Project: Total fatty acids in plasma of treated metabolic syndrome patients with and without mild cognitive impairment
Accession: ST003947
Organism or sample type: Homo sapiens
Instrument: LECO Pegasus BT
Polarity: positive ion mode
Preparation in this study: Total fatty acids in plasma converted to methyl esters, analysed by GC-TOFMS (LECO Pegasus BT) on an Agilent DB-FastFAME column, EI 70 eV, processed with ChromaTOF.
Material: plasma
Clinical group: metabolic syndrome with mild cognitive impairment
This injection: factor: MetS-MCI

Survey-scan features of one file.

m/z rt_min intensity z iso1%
55.054 10.41 3.2e4 - -
55.054 13.27 6.0e3 - -
79.054 18.92 5.4e3 - -
67.054 18.92 3.4e3 - -
67.042 22.26 4.8e2 - -
